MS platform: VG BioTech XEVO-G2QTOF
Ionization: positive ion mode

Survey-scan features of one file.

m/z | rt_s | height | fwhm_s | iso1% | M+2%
113.059 | 209 | 1.4e3 | 8 | - | -
119.085 | 209 | 9.4e2 | 9 | - | -
121.100 | 209 | 6.8e2 | 8 | - | -
240.159 | 210 | 1.6e5 | 6 | 15 | -
595.168 | 210 | 6.2e3 | 6 | - | -
147.043 | 211 | 5.6e3 | 6 | - | -
339.108 | 211 | 1.8e3 | 6 | - | -
668.240 | 211 | 9.3e2 | 8 | - | -
359.165 | 211 | 7.0e2 | 13 | - | -
197.116 | 214 | 4.2e3 | 6 | - | -
359.170 | 214 | 3.1e3 | 8 | - | -
175.148 | 214 | 2.7e3 | 7 | 19 | -
173.132 | 214 | 1.3e3 | 18 | - | -
519.197 | 214 | 9.9e2 | 6 | - | -
463.152 | 214 | 6.6e2 | 7 | - | -
235.180 | 215 | 5.6e4 | 6 | 17 | -
401.159 | 217 | 7.2e3 | 4 | - | -
265.107 | 217 | 3.7e3 | 4 | 16 | -
205.086 | 217 | 2.7e3 | 4 | - | -
419.172 | 217 | 7.7e2 | 5 | - | -
173.060 | 217 | 7.5e2 | 5 | - | -
219.100 | 217 | 7.4e2 | 10 | - | -
191.143 | 218 | 1.6e3 | 11 | - | -
666.223 | 219 | 4.5e3 | 5 | 42 | 13
932.242 | 219 | 2.5e3 | 6 | - | -
391.077 | 219 | 2.3e3 | 8 | - | -
373.069 | 219 | 1.1e3 | 8 | - | -
449.106 | 219 | 1.0e3 | 8 | - | -
177.054 | 222 | 1.3e4 | 6 | 10 | -
664.207 | 222 | 3.8e3 | 6 | - | -
636.248 | 222 | 2.0e3 | 7 | - | -
625.164 | 222 | 1.7e3 | 7 | - | -
665.220 | 222 | 8.7e2 | 7 | - | -
537.204 | 223 | 1.5e3 | 4 | - | -
387.201 | 223 | 1.2e3 | 9 | - | -
916.247 | 224 | 2.4e3 | 6 | - | -
195.138 | 224 | 9.0e2 | 8 | - | -
425.156 | 224 | 8.6e2 | 20 | - | -
223.133 | 224 | 7.9e2 | 15 | - | -
432.255 | 224 | 7.2e2 | 8 | - | -
611.161 | 225 | 1.1e4 | 4 | 27 | -
549.254 | 225 | 1.1e3 | 7 | - | -
933.265 | 225 | 8.6e2 | 6 | - | -
517.135 | 225 | 8.5e2 | 11 | - | -
242.175 | 226 | 7.0e3 | 5 | - | -
417.157 | 226 | 1.8e3 | 9 | - | -
705.232 | 226 | 1.5e3 | 6 | - | -
434.150 | 226 | 9.6e2 | 4 | - | -
1099.418 | 226 | 7.2e2 | 6 | - | -
412.217 | 227 | 6.0e3 | 4 | - | -
147.043 | 227 | 5.3e3 | 7 | - | -
295.100 | 227 | 3.0e3 | 7 | - | -
137.096 | 227 | 1.5e3 | 6 | - | -
127.038 | 227 | 7.4e2 | 4 | - | -
145.050 | 227 | 6.7e2 | 11 | - | -
224.164 | 229 | 1.6e5 | 5 | 15 | -
533.261 | 231 | 9.5e3 | 7 | - | -
371.206 | 231 | 8.4e3 | 7 | - | -
622.271 | 231 | 4.8e3 | 11 | - | -
207.138 | 231 | 4.1e3 | 11 | - | -
197.118 | 231 | 1.3e3 | 10 | - | -
621.258 | 231 | 1.2e3 | 12 | - | -
151.112 | 231 | 7.5e2 | 10 | - | -
225.150 | 232 | 8.3e3 | 11 | 18 | -
1036.409 | 232 | 3.3e3 | 7 | 32 | -
630.203 | 232 | 3.2e3 | 7 | 31 | -
1180.458 | 232 | 2.5e3 | 9 | - | -
425.162 | 232 | 1.3e3 | 15 | - | -
533.202 | 232 | 8.2e2 | 10 | 37 | -
604.261 | 232 | 6.8e2 | 11 | 49 | -
602.240 | 232 | 6.7e2 | 7 | - | -
648.213 | 234 | 2.2e5 | 6 | 33 | 13
632.217 | 234 | 5.2e3 | 11 | - | -
314.139 | 237 | 8.2e3 | 6 | - | -
611.163 | 237 | 4.3e3 | 7 | - | -
624.291 | 237 | 1.7e3 | 6 | 30 | -
177.054 | 237 | 1.3e3 | 10 | 10 | -
223.135 | 237 | 8.6e2 | 25 | - | -
1182.482 | 237 | 8.1e2 | 9 | - | -
191.143 | 238 | 1.1e4 | 8 | - | -
133.101 | 238 | 4.6e3 | 8 | - | -
137.096 | 238 | 1.6e3 | 8 | - | -
571.219 | 238 | 1.0e3 | 6 | - | -
253.142 | 238 | 7.5e2 | 11 | - | -
149.132 | 238 | 6.7e2 | 10 | - | -
433.114 | 239 | 9.5e3 | 6 | - | -
209.154 | 241 | 1.8e4 | 11 | 15 | -
581.153 | 241 | 1.4e4 | 10 | - | -
344.150 | 241 | 1.1e4 | 8 | - | -
371.207 | 241 | 9.1e3 | 8 | 20 | -
533.260 | 241 | 8.7e3 | 8 | - | -
651.228 | 241 | 1.3e3 | 8 | - | -
636.251 | 241 | 6.8e2 | 9 | - | -
227.164 | 242 | 8.3e2 | 11 | - | -
303.049 | 245 | 5.7e4 | 5 | 16 | -
465.102 | 245 | 3.4e4 | 5 | 25 | -
223.132 | 245 | 3.0e3 | 10 | - | -
516.184 | 245 | 1.1e3 | 10 | 31 | -
226.180 | 246 | 1.5e4 | 7 | - | -
449.169 | 246 | 5.4e3 | 4 | - | -
476.192 | 246 | 3.3e3 | 11 | 28 | -
606.275 | 246 | 2.2e3 | 10 | - | -
449.108 | 248 | 2.4e5 | 9 | 23 | 5
287.055 | 248 | 1.6e4 | 8 | 15 | -
133.100 | 248 | 4.7e3 | 5 | - | -
897.208 | 248 | 3.2e3 | 5 | 49 | -
981.355 | 248 | 2.1e3 | 5 | - | -
137.096 | 248 | 1.9e3 | 5 | - | -
571.215 | 248 | 1.7e3 | 9 | 19 | -
578.321 | 248 | 1.2e3 | 8 | - | -
211.168 | 248 | 1.1e3 | 5 | - | -
182.191 | 248 | 6.6e2 | 7 | - | -
506.202 | 252 | 9.8e3 | 4 | - | -
344.149 | 252 | 7.2e3 | 7 | - | -
503.249 | 252 | 1.8e3 | 6 | - | -
163.039 | 252 | 7.0e2 | 25 | - | -
581.205 | 253 | 2.8e3 | 7 | - | -
233.117 | 253 | 8.2e2 | 10 | - | -
551.104 | 254 | 1.1e4 | 5 | 27 | -
834.277 | 254 | 6.8e2 | 9 | - | -
636.248 | 256 | 4.1e3 | 7 | 33 | -
706.219 | 256 | 2.3e3 | 7 | - | -
620.253 | 256 | 1.7e3 | 7 | - | -
207.138 | 256 | 1.2e3 | 12 | 22 | -
630.206 | 256 | 7.7e2 | 7 | 44 | -
225.149 | 256 | 7.5e2 | 8 | - | -
209.153 | 257 | 2.3e4 | 6 | - | -
371.206 | 257 | 6.5e3 | 9 | - | -
245.091 | 257 | 2.7e3 | 6 | - | -
493.188 | 257 | 2.2e3 | 5 | - | -
609.164 | 257 | 1.8e3 | 9 | - | -
151.111 | 257 | 1.6e3 | 6 | - | -
193.157 | 257 | 8.6e2 | 9 | - | -
205.085 | 259 | 1.0e3 | 7 | - | -
858.365 | 259 | 7.0e2 | 6 | - | -
666.224 | 260 | 6.1e3 | 8 | 32 | 10
650.225 | 260 | 3.3e3 | 7 | - | -
265.106 | 260 | 9.6e2 | 9 | - | -
483.201 | 262 | 1.3e4 | 5 | 30 | -
511.197 | 262 | 4.4e3 | 7 | - | -
133.101 | 262 | 4.3e3 | 6 | - | -
137.095 | 262 | 1.5e3 | 5 | - | -
563.192 | 262 | 1.0e3 | 6 | - | -
287.055 | 263 | 6.8e3 | 5 | 13 | -
579.193 | 264 | 1.4e3 | 7 | - | -
775.280 | 264 | 1.1e3 | 12 | 42 | -
469.151 | 265 | 8.2e2 | 6 | - | -
648.212 | 268 | 4.4e4 | 6 | 37 | 14
499.197 | 268 | 2.6e3 | 7 | - | -
1020.419 | 268 | 1.0e3 | 10 | - | -
372.209 | 268 | 7.1e2 | 20 | - | -
604.258 | 269 | 3.2e3 | 8 | - | -
433.113 | 270 | 6.6e4 | 5 | 23 | 3
271.060 | 270 | 5.5e3 | 5 | - | -
678.239 | 270 | 3.5e3 | 9 | 41 | 12
834.271 | 270 | 1.4e3 | 16 | - | -
660.244 | 270 | 1.1e3 | 10 | - | -
625.166 | 270 | 9.2e2 | 9 | - | -
677.247 | 270 | 8.5e2 | 8 | - | -
835.286 | 270 | 6.6e2 | 14 | - | -
191.143 | 271 | 2.1e4 | 5 | 12 | -
133.101 | 271 | 1.2e4 | 5 | 8 | -
636.251 | 271 | 7.7e3 | 5 | 31 | 5
416.265 | 271 | 3.5e3 | 7 | - | -
631.207 | 271 | 3.3e3 | 8 | - | -
595.313 | 271 | 1.2e3 | 5 | - | -
173.133 | 271 | 1.2e3 | 9 | - | -
149.132 | 271 | 1.1e3 | 8 | - | -
1018.412 | 273 | 9.3e3 | 5 | - | -
409.161 | 273 | 5.4e3 | 5 | - | -
137.096 | 273 | 5.4e3 | 8 | - | -
690.225 | 273 | 3.8e3 | 7 | 35 | 10
777.258 | 273 | 1.5e3 | 8 | 34 | -
629.147 | 273 | 1.3e3 | 11 | - | -
211.168 | 273 | 6.6e2 | 5 | - | -
463.124 | 275 | 3.7e4 | 4 | 25 | -
535.109 | 275 | 2.7e3 | 10 | 32 | -
545.204 | 275 | 1.0e3 | 9 | - | -
606.259 | 275 | 7.7e2 | 10 | - | -
705.234 | 277 | 3.7e3 | 4 | 37 | 12
644.251 | 279 | 1.6e3 | 7 | - | -
465.184 | 279 | 1.1e3 | 7 | - | -
605.258 | 279 | 8.8e2 | 11 | - | -
632.218 | 280 | 4.5e4 | 6 | 37 | -
648.212 | 280 | 1.6e4 | 6 | - | -
449.108 | 280 | 1.5e4 | 6 | 22 | -
630.203 | 280 | 5.6e3 | 7 | 40 | -
651.232 | 280 | 1.1e3 | 11 | - | -
175.147 | 280 | 6.7e2 | 10 | - | -
643.171 | 283 | 1.2e4 | 6 | - | -
545.203 | 283 | 2.9e3 | 7 | - | -
527.193 | 283 | 2.7e3 | 6 | 35 | -
625.162 | 283 | 1.5e3 | 8 | - | -
539.345 | 283 | 1.5e3 | 6 | - | -
664.209 | 283 | 1.0e3 | 9 | - | -
377.292 | 283 | 7.7e2 | 10 | - | -
457.207 | 284 | 4.4e3 | 7 | 32 | -
209.153 | 284 | 2.2e3 | 8 | - | -
646.270 | 284 | 8.8e2 | 12 | 43 | -
427.233 | 284 | 6.6e2 | 9 | - | -
